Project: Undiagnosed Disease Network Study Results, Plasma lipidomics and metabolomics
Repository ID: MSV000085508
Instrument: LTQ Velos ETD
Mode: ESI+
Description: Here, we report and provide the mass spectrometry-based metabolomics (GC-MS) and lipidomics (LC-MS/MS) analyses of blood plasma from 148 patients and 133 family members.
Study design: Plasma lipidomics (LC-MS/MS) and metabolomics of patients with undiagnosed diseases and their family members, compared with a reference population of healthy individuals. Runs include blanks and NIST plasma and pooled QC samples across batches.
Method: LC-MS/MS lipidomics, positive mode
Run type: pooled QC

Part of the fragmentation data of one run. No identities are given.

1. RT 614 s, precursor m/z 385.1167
163.0605:100; 181.0712:25; 281.0510:21; 299.0616:19; 149.0449:12; 297.0459:5; 237.0792:4

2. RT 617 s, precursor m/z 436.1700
387.1045:100; 419.1942:22; 239.0019:14; 418.3913:11; 237.0951:9; 417.3234:8; 386.3519:5; 238.0732:5

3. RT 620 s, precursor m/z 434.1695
237.0793:100; 163.0606:10; 128.9534:7

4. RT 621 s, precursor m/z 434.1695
385.1074:100; 237.0934:26; 417.1755:24; 416.4814:17; 415.3227:6

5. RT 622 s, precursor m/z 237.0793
237.0795:100; 223.0630:2; 178.9618:1; 219.2115:1; 140.1337:1; 130.9592:1; 99.9507:1

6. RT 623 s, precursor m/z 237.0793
219.2505:100; 179.0856:12; 201.1736:10; 123.1567:8; 205.2386:7; 220.0439:6; 196.0471:6; 160.1070:4; 113.0466:4; 165.9679:4; 164.0956:4

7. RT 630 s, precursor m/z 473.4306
244.1166:100; 286.2658:78; 228.2109:71; 198.1913:36; 173.1370:35; 417.2222:28; 314.2770:27; 208.9892:22; 226.1883:18; 227.1761:16; 175.2206:16; 455.4493:15; 163.1784:15; 340.2752:14; 193.1345:13; 181.1577:12; 271.3054:11; 315.3296:11; 415.2776:9; 211.2430:8; 131.0453:7; 386.2387:7; 229.2260:7; 149.1748:6; 245.2582:6; 191.1893:6; 388.0804:5; 413.1582:5; 429.3607:4; 359.2909:4

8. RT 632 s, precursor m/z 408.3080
250.1677:100; 362.2808:73; 221.2223:44; 249.1627:44; 266.1732:39; 391.2886:32; 390.1552:30; 222.2110:30; 326.9035:26; 220.0960:26; 294.1160:21; 323.9597:18; 322.9705:16; 348.1649:15; 364.0334:15; 334.3004:13; 321.3182:12; 376.3879:9; 296.1866:8; 292.9114:8; 146.0607:8; 291.3278:7; 373.3174:5; 240.1448:5; 372.3923:5; 164.9174:5; 321.9789:5; 270.1636:4; 338.2648:4

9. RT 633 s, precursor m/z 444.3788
362.7923:100; 311.3337:89; 427.4045:81; 384.0971:64; 341.1242:56; 190.9292:40; 402.3377:37; 305.3440:35; 385.0260:34; 310.3698:33; 257.2767:31; 429.1407:29; 393.0449:28; 359.1288:27; 273.2027:27; 412.3817:25; 366.1718:23; 179.0729:22; 416.4248:20; 415.3789:19; 264.2625:18; 394.4415:18; 426.4241:14; 409.4623:14; 269.2952:13; 285.2425:13; 381.2324:12; 265.2979:11; 359.8489:9; 157.0746:9; 382.2506:9; 204.0793:8; 386.2093:5

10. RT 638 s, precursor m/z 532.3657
128.9533:100; 371.1639:56; 310.9055:47; 513.4231:44; 277.2166:34; 144.1523:28; 276.0473:28; 359.3122:28; 166.9660:27; 145.8709:27; 94.9468:27; 332.6856:26; 94.9787:26; 155.0096:25

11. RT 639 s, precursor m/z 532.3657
515.4006:100; 514.4642:59; 513.5190:45; 447.0397:30; 496.3898:27; 473.2317:22; 473.9694:19; 474.9746:15; 471.1723:15; 450.9352:13; 450.0833:12; 368.9159:12; 292.2663:9; 495.3562:9; 277.2152:8; 305.2706:7; 447.8698:7; 372.2126:7; 478.5320:7; 371.2310:6; 321.3055:6; 500.4435:6; 472.2645:6; 444.1939:6; 413.4058:5; 384.2972:5; 306.2847:5; 346.3984:5; 418.1829:5; 315.1422:5; 274.2343:4; 373.3659:4; 415.4483:4; 416.4663:4; 367.3570:4; 262.2388:4

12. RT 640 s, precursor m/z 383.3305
365.2990:100; 323.0495:17; 247.2251:14; 157.1819:13; 324.1939:11; 366.2484:11; 163.1652:11; 109.1227:9; 327.1452:8; 175.0908:8; 81.0639:8; 253.1745:7; 301.0303:7; 271.1939:7; 229.2800:6; 257.2437:6; 299.0780:6; 191.1360:6; 355.3939:6; 339.2058:5; 147.1144:5; 159.1973:5; 297.6744:5; 197.1072:5; 287.3392:5; 213.1626:4; 185.1830:4; 135.0253:4; 199.1529:4; 121.0570:4; 207.1304:4; 211.0362:4

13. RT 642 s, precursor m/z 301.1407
283.2327:100; 240.9740:93; 240.1133:47; 284.1898:39; 245.1132:32; 243.2278:30; 265.2857:29; 217.2095:22; 171.0807:21; 213.1192:21; 259.1190:20; 269.1761:18; 221.0055:17; 185.0874:17; 267.2239:15; 186.9760:13; 175.0746:13; 272.7504:10; 205.0965:10; 285.0732:8; 131.0859:8; 119.0237:7; 160.0920:7; 258.2629:6; 275.0077:6; 144.9241:5; 189.0702:5; 177.2300:4; 167.1865:4; 129.0305:4

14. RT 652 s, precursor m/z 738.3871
184.0731:100; 302.1114:92; 520.2759:70; 548.2552:41; 443.1478:20; 542.3322:18; 157.8579:17; 581.2569:17; 352.8856:16; 133.0139:16; 249.0186:16; 549.4857:15

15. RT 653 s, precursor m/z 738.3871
520.3843:100; 548.2872:42; 679.5541:37; 720.4907:35; 721.4481:32; 465.3900:24; 302.1200:21; 678.6892:20; 656.5806:19; 439.4540:18; 577.5633:12; 464.3229:11; 521.4164:8; 562.4697:8; 680.5609:7; 614.4625:7; 211.1451:6; 682.5200:6; 651.4396:6; 706.6555:6; 653.5020:6; 496.2088:6; 396.3242:6; 563.2165:5; 705.6102:5; 343.2192:5; 504.4724:5; 578.5161:5; 702.2822:5; 231.1075:5; 292.9822:5; 662.4297:5; 610.9169:5; 594.4224:4

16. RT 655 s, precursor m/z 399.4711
311.2946:100; 213.0546:16; 199.0736:10; 381.3168:8; 296.2928:5

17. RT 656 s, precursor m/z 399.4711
311.3260:100; 299.1800:28; 381.3702:10; 376.4456:6

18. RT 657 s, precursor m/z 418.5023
376.4559:100; 377.4591:31

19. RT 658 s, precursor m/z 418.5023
359.4355:100; 376.3908:97; 401.4006:12; 400.2670:10

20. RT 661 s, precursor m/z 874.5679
789.6750:100; 815.7770:75; 856.5080:57; 792.3242:54; 857.7633:26; 816.7663:23; 814.6050:22; 842.9098:20; 601.6061:19; 790.6703:17; 532.8170:17; 830.8411:15; 699.0195:15; 793.2144:15; 575.5770:13; 439.4467:11; 817.4292:11; 839.8108:10; 756.7882:10; 832.6176:9; 577.8575:8; 643.0568:8; 691.6980:8; 574.3663:7; 697.9692:7; 707.8151:6; 716.6096:6; 701.1088:6; 499.4578:5; 647.3644:5; 838.8207:5; 674.1922:5; 542.4387:5; 445.1775:4; 754.6683:4; 692.7951:4

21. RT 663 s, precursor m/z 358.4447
158.1611:100; 164.0945:98; 293.3446:89

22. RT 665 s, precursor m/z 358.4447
340.2881:100; 341.3343:36; 300.1906:30; 342.3308:15; 301.0465:14; 243.1508:14; 317.2351:14; 273.0210:13; 313.3087:13; 130.0401:11; 297.8047:11; 303.3405:9; 330.3244:9; 168.9169:8; 323.1891:8; 287.3019:8; 227.1974:7; 327.0124:7; 315.6824:7; 281.2542:6; 274.0826:6; 314.0107:6; 324.2608:6; 253.3162:6; 248.9473:5; 129.0120:5; 299.2807:5; 267.1403:4; 343.3479:4

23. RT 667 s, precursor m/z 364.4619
347.2685:100; 346.3345:71; 323.2187:44; 336.2651:38; 277.2998:35; 247.2639:34; 283.0224:26; 305.2629:24; 290.2043:22; 279.0083:22; 307.2795:21; 179.1548:17; 308.3154:16; 291.2997:16; 259.2381:15; 145.0606:12; 292.3447:12; 237.1502:12; 313.2547:11; 278.2614:11; 328.7680:11; 213.2281:11; 251.1268:11; 248.1750:10; 169.0768:9; 203.0341:8; 155.1006:7; 252.1549:7; 120.9961:7; 170.1118:6; 156.1605:6; 315.3633:6; 164.2013:5; 306.1417:5; 253.2747:5; 105.0820:5

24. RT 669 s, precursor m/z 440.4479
381.1804:100; 423.3707:98; 422.3379:87; 399.3486:51; 382.1519:50; 358.2392:29; 380.2970:29; 383.0413:29; 323.3251:22; 384.3706:18; 343.9684:15; 359.2019:14; 408.3631:13; 354.8206:13; 396.4581:12; 367.3354:12; 404.4084:11; 415.0819:11; 339.7162:10; 405.3122:10; 237.2143:10; 282.2305:10; 198.1926:8; 397.2289:7; 369.2886:7; 409.4610:7; 376.2473:6; 307.3489:6; 349.3936:6; 285.1803:6; 356.1180:6; 342.9538:6; 395.4260:6; 238.2124:5; 252.2639:5; 223.1503:4

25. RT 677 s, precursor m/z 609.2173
591.4303:100; 527.2017:85; 324.2148:56; 323.2921:51; 551.2945:47; 549.2729:32; 523.5890:25; 524.3981:23; 573.5205:22; 469.2688:20; 590.5020:20; 325.1823:19; 592.3899:19; 268.1394:17; 577.4556:17; 471.3716:17; 565.3354:15; 525.2522:14; 550.3315:13; 302.9441:11; 535.0020:11; 553.4098:9; 302.1449:8; 411.7148:8; 572.8157:7; 568.1038:7; 528.0388:6; 548.2514:6; 563.5095:6; 539.5233:6; 467.0506:6; 515.2893:6; 329.1440:5; 445.2360:5; 564.5921:5; 343.2890:5

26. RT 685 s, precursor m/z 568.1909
519.0746:100; 550.4533:76; 551.3735:50; 371.1666:32; 476.4492:23; 549.5340:23; 487.3015:20; 483.2264:18; 510.3309:9; 429.3228:7; 511.2173:7; 486.6801:7; 523.8273:6; 508.2503:6; 509.2502:5; 430.4870:5; 458.4765:4; 524.7666:4; 414.4309:4

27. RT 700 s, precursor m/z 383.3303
383.3304:100; 365.2992:70; 247.2742:13; 323.2815:10; 271.1978:8; 157.1011:7; 327.2753:6; 95.1183:5; 253.2589:5; 301.1066:5; 213.0616:4; 239.2237:4; 325.3076:4; 299.1087:4; 366.3463:4; 146.9803:3; 145.1633:3; 189.1880:3; 257.2732:3; 297.8132:3; 355.3383:3; 245.2808:3; 107.0603:3; 324.3017:3; 341.1250:3; 191.1146:3

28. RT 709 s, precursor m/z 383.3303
365.3715:100; 157.1062:14; 163.1968:12; 247.2954:10; 323.2950:10; 299.0949:9; 355.4184:9; 175.1946:8; 271.3377:7; 301.1361:7; 366.3852:7; 253.2332:7; 285.2632:6; 269.2763:6; 341.6822:6; 145.1409:6; 147.1558:6; 213.2228:5; 324.2650:5; 281.1674:5; 239.2948:5; 107.1299:5; 81.0869:4; 95.0632:4

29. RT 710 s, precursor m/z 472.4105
414.4336:100; 454.5040:59; 387.0033:35; 361.0801:34; 413.6660:34; 417.2806:28; 390.0182:28; 455.4716:25; 388.1326:22; 412.5048:21; 390.9571:21; 415.1338:20; 416.4613:16; 410.3343:12; 398.3694:11; 249.1309:10; 399.4507:10; 308.8321:9; 453.7412:9; 357.1143:9; 285.2261:8; 282.0755:7; 428.8524:7; 377.1043:6; 332.1958:6; 277.3205:6; 371.1259:6; 333.1885:6; 276.1793:5; 341.3067:5; 363.3562:5; 314.2474:5; 431.4112:5; 427.9460:5; 367.4001:5; 436.6792:4

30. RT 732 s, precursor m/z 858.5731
773.3120:100; 840.7950:94; 798.5984:76; 777.3547:75; 800.6341:60; 776.3005:53; 799.5505:49; 814.2492:49; 507.5608:39; 640.6644:39; 762.3655:33; 738.7194:28; 822.9088:27; 801.4765:26; 753.9366:25; 758.7585:24; 761.4078:22; 755.3973:20; 794.7402:20; 760.4205:19; 715.5417:19; 576.0825:19; 702.7393:18; 740.4290:18; 830.1642:18; 816.6964:17; 782.6516:17; 628.2787:17; 802.2473:17; 742.5037:17; 841.6242:16; 781.8686:16; 736.8337:15; 577.2371:15; 695.4863:14; 429.8881:13

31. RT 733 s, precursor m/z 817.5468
632.3167:100; 576.3176:71; 688.2985:20; 219.1925:9; 575.6983:6; 631.1489:5

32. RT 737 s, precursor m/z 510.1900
237.0793:100; 239.0759:79; 238.0797:37

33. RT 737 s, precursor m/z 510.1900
461.0963:100; 237.0718:14; 239.0641:13; 460.3550:9; 238.0596:6

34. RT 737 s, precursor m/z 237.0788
219.1626:100; 149.1258:21; 104.1379:20; 181.1368:14; 139.0315:14; 105.1217:10; 191.1568:10; 137.0360:7; 116.0736:5; 205.1930:5; 179.1245:4

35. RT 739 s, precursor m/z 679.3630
619.4347:100; 662.6201:83; 661.4863:81; 597.3170:62; 621.5837:43; 579.9125:34; 594.7923:28; 623.3059:27; 273.9327:27; 593.8615:27; 198.0385:24; 451.2000:23; 635.3484:21; 522.6096:19; 477.2671:19; 615.6674:18; 647.6769:18; 670.6327:17; 395.0648:16; 409.2666:16; 379.2830:15; 355.2280:14; 566.7244:14; 393.7747:13; 624.0837:12; 491.2130:12; 620.4415:12; 455.3623:12; 347.2669:11; 618.4527:11; 652.6900:11; 644.1942:10; 549.1542:10; 555.4456:10; 291.1731:9; 523.7739:9

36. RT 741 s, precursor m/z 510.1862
239.0758:100; 237.0793:47; 238.0797:32; 240.0772:23; 241.0723:22

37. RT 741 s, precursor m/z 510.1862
463.1680:100; 239.1270:15; 462.2924:10; 241.1750:5; 238.0814:5; 237.1003:4; 240.1536:4

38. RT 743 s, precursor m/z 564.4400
547.4649:100; 546.5724:100; 509.3048:27; 545.5762:27; 505.2269:23; 476.0153:22; 479.1007:21; 483.1081:20; 477.0093:18; 506.3412:14; 487.4848:13; 184.0486:12; 482.1464:12; 504.1972:11; 479.9414:11; 475.1007:11; 520.1260:10; 527.6964:8; 271.3018:7; 529.4214:7; 521.1521:6; 451.3608:6; 426.8424:6; 490.4742:6; 532.4937:6; 508.6669:6; 528.5175:6; 335.2249:5; 500.4324:5; 431.3906:5; 549.3757:5; 402.1286:5; 375.3267:4; 299.1119:4; 554.2408:4

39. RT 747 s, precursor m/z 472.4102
454.2755:100; 455.3239:86; 387.1476:78; 417.2124:66; 414.3151:57; 390.9610:39; 413.2272:37; 412.2090:36; 415.0996:29; 388.0768:27; 428.9921:23; 428.3016:20; 463.8947:20; 357.1941:16; 333.3867:15; 305.2477:15; 386.4112:14; 441.2817:13; 385.3541:13; 360.2090:12; 389.9067:11; 352.3423:10; 431.4565:9; 111.0700:9; 319.3340:9; 410.7813:9; 165.1900:9; 177.0409:9; 436.2162:8; 239.1140:7; 273.1662:7; 311.2927:7; 241.1389:7; 437.4806:7; 395.4474:7; 303.0026:6

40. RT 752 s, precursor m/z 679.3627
619.4111:100; 661.3395:81; 662.5646:77; 596.8701:68; 621.3260:62; 594.1995:42; 643.4076:33; 597.6739:33; 595.1200:30; 635.1080:29; 623.4891:18; 592.0433:16; 618.1006:16; 539.5322:14; 561.5381:14; 647.4760:14; 289.1321:11; 537.1084:10; 622.4001:10; 563.0281:9; 423.1984:9; 583.3279:8; 605.7784:8; 573.1226:7; 592.7719:7; 433.2685:7; 285.2541:7; 577.7179:7; 503.1022:6; 496.5363:6; 278.2764:6; 531.4575:6; 638.0429:6; 407.3975:5; 616.2194:5; 521.4407:5
